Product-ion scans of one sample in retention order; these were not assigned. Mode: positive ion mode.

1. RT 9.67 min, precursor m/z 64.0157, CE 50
1. 41.4801;85
2. 41.4822;97
3. 42.9352;82
4. 42.9400;86
5. 43.4319;87
6. 44.2691;85
7. 44.5818;96
8. 45.2735;86
9. 46.3815;92
10. 46.8197;91
11. 47.2205;100
12. 48.0030;78
13. 48.0720;87
14. 49.6877;90
15. 49.7046;100
16. 50.5670;97
17. 52.8982;81
18. 53.2328;88
19. 54.7223;95
20. 55.0392;77
21. 56.9485;90
22. 58.6098;87
23. 59.9627;89
24. 62.2270;91

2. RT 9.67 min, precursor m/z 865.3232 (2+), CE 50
1. 151.3394;12
2. 178.5324;11
3. 180.4915;11
4. 228.6541;13
5. 261.0880;100
6. 277.0622;70
7. 448.2193;13
8. 1385.4066;13
9. 1708.9945;13

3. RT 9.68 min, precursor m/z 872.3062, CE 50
1. 104.8525;20
2. 277.0615;100
3. 279.0974;23
4. 648.7918;27

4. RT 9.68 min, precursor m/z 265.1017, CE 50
1. 93.9791;5
2. 106.0680;4
3. 114.0721;19
4. 154.0914;5
5. 247.0916;100

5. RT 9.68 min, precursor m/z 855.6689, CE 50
1. 104.1968;43
2. 136.5881;46
3. 151.7301;44
4. 228.4230;42
5. 239.1060;100
6. 277.0598;53
7. 625.5537;55

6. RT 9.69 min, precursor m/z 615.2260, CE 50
1. 137.9997;29
2. 239.1062;100
3. 248.2839;26
4. 277.0526;78
5. 310.1958;27
6. 404.8723;30
7. 515.1508;70
8. 550.0588;27

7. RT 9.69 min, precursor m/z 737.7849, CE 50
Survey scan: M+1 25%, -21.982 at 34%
1. 157.1334;4
2. 261.0878;100
3. 262.0907;6

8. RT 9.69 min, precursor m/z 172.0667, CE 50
1. 60.0567;25
2. 67.0543;35
3. 77.0275;100
4. 126.1006;32

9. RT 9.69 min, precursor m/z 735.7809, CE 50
1. 239.1057;100
2. 239.8906;15
3. 277.0529;69
4. 515.1507;42
5. 516.1564;20
6. 517.1523;22

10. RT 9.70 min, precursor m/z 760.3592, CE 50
1. 126.9325;21
2. 239.1058;100
3. 479.6621;22
4. 568.4114;27

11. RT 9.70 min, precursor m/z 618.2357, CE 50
1. 80.0982;100
2. 127.9411;73
3. 171.1879;75
4. 364.6734;87

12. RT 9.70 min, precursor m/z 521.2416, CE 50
1. 82.9262;38
2. 172.7901;38
3. 283.0700;100
4. 284.3223;38
5. 293.1396;36
6. 377.3635;43
7. 436.1594;32

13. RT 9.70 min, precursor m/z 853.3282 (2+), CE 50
1. 205.9488;15
2. 209.8427;16
3. 239.1062;100
4. 240.1094;25
5. 277.0605;41
6. 278.0600;20
7. 279.0563;24
8. 330.5660;16
9. 412.4903;15
10. 844.1235;15
11. 1238.7112;18

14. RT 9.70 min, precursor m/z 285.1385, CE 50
1. 113.6719;23
2. 167.5449;20
3. 240.1094;83
4. 241.1027;100

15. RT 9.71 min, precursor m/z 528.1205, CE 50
1. 157.1328;72
2. 260.0110;65
3. 291.0297;100
4. 428.0215;46

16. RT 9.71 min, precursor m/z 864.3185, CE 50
1. 95.1299;14
2. 195.9603;16
3. 206.9850;13
4. 261.0880;100
5. 277.0620;58
6. 543.4609;16

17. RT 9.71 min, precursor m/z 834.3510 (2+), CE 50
1. 187.3918;3
2. 220.1488;3
3. 228.4131;4
4. 239.0768;6
5. 239.1060;100
6. 240.1083;6
7. 1010.8278;3

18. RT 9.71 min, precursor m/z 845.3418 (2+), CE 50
1. 168.3747;11
2. 185.6003;9
3. 213.2430;9
4. 226.3416;12
5. 228.4233;10
6. 239.1062;100
7. 261.0876;84
8. 499.1823;13

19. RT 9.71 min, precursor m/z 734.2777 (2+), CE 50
1. 239.1060;100
2. 277.0522;51
3. 295.0642;8
4. 487.6226;5
5. 515.1511;70
6. 515.2414;8
7. 516.1591;7
8. 546.2072;4
9. 746.6166;5

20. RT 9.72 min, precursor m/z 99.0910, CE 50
1. 56.6685;100
2. 58.8112;80
3. 77.2808;93
4. 78.0783;90
5. 83.6131;78
6. 99.0921;92

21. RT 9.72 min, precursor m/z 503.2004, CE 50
1. 88.0763;3
2. 114.0719;8
3. 226.7932;4
4. 239.1061;44
5. 247.0919;100
6. 263.0872;6
7. 265.1008;10
8. 420.4773;3

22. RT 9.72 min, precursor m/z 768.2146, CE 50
1. 83.0818;25
2. 157.1341;60
3. 202.8890;29
4. 262.0070;77
5. 292.0235;64
6. 293.0264;86
7. 448.1442;53
8. 500.1036;28
9. 530.1176;100
10. 570.2175;29
11. 654.9482;31

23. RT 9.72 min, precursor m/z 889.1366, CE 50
1. 227.1906;81
2. 241.0542;83
3. 259.2595;94
4. 349.7652;85
5. 417.3086;100
6. 693.8607;89
7. 871.2877;95

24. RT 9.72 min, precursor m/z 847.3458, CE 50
1. 131.1199;51
2. 198.9824;44
3. 239.1063;100
4. 244.7749;46
5. 261.0878;50

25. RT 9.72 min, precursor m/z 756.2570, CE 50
1. 178.8184;39
2. 227.0056;39
3. 277.0613;100
4. 278.0634;45
5. 279.0598;93
6. 707.8997;54

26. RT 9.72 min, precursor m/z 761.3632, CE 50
1. 109.0741;45
2. 239.1066;100
3. 283.0723;67
4. 325.7145;49
5. 651.2538;51

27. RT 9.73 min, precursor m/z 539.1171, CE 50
1. 97.0761;5
2. 99.9711;4
3. 102.9452;4
4. 107.0342;4
5. 128.0943;7
6. 270.9730;6
7. 299.0031;8
8. 301.0192;100
9. 342.0460;5
10. 366.8330;4
11. 483.3374;4
12. 539.1174;13

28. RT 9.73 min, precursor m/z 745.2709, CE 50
1. 142.1563;23
2. 261.0882;100
3. 277.0621;48
4. 405.2345;29

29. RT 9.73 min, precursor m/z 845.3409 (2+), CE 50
1. 239.1067;100
2. 261.0872;49
3. 491.7469;23
4. 517.4929;23

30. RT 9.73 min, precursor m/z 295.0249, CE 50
1. 51.7884;8
2. 56.5018;7
3. 62.3140;8
4. 207.8491;7
5. 228.4215;12
6. 295.0255;100

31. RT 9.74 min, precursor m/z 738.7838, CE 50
1. 157.1333;6
2. 261.0878;100
3. 262.0907;40
4. 263.0845;14

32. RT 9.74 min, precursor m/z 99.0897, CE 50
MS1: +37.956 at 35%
1. 44.7768;78
2. 73.2659;100
3. 94.1300;85

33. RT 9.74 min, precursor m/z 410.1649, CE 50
1. 76.9959;94
2. 78.8814;100
3. 79.8960;98
4. 83.0932;98

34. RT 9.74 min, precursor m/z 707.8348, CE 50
1. 78.3134;73
2. 80.1922;78
3. 82.5256;78
4. 95.5937;64
5. 95.7100;73
6. 118.4180;70
7. 216.2141;75
8. 243.3665;74
9. 512.9127;100

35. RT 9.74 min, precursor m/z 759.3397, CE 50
1. 239.1059;12
2. 261.0879;7
3. 283.0696;100
4. 566.4681;9

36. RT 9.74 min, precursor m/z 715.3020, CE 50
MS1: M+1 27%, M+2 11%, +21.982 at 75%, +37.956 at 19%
1. 88.0754;4
2. 131.1179;10
3. 152.0370;3
4. 239.1058;100

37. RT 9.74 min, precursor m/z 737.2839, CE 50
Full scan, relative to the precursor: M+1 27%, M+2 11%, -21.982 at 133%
1. 157.1333;3
2. 261.0877;100

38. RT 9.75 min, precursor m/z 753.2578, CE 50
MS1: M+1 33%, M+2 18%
1. 277.0610;100
2. 295.0633;4
3. 515.1502;13

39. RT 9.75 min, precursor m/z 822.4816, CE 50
1. 157.4959;78
2. 283.3756;99
3. 342.7147;78
4. 478.1777;98
5. 819.6310;100

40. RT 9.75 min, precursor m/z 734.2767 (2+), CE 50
1. 179.9780;18
2. 239.1061;100
3. 240.1070;26
4. 263.8204;19
5. 277.0533;67
6. 435.7728;21
7. 515.1534;57
8. 516.1477;28
9. 517.1412;24
10. 595.7151;21
11. 1296.2329;23

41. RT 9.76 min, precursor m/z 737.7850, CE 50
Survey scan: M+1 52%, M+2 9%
1. 157.1333;4
2. 261.0877;100
3. 262.0907;5

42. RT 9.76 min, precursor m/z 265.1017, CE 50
1. 114.0722;23
2. 247.0918;100

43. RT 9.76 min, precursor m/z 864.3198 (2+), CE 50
1. 233.7142;5
2. 255.5883;5
3. 261.0876;100
4. 261.1193;9
5. 277.0616;68
6. 365.2088;5

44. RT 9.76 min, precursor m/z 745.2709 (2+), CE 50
1. 233.3802;17
2. 261.0865;100
3. 262.0913;20
4. 277.0638;37
5. 378.4418;16
6. 846.2333;22

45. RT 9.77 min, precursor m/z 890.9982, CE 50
1. 94.8532;99
2. 119.4003;87
3. 151.4242;100
4. 189.4378;97
5. 273.9639;96

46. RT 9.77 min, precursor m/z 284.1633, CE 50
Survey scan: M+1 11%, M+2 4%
1. 51.6330;36
2. 57.3672;36
3. 228.4250;46
4. 241.1051;100

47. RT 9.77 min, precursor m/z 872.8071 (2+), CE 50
1. 183.2149;15
2. 225.1154;16
3. 277.0610;100
4. 287.8701;14
5. 357.2646;14
6. 1082.7672;16

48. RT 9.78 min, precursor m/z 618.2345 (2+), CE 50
1. 261.0877;100
2. 300.6411;67
3. 315.8787;53
4. 342.2726;53
5. 513.6058;58

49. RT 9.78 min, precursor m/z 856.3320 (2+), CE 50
1. 569.5755;100
2. 842.3058;96

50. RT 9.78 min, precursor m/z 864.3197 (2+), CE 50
1. 189.1462;60
2. 261.0879;100
3. 298.5602;60
4. 356.8127;68
5. 361.1363;62
6. 541.4871;61
7. 605.2498;69
8. 721.6021;61
9. 989.5370;63
10. 1444.3994;67
11. 1687.9886;71

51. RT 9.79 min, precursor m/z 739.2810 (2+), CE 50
1. 157.1341;4
2. 261.0878;100
3. 262.0907;22
4. 263.0849;37
5. 386.7413;3

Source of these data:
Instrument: Thermo Orbitrap Exploris 240
Run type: pooled QC
Run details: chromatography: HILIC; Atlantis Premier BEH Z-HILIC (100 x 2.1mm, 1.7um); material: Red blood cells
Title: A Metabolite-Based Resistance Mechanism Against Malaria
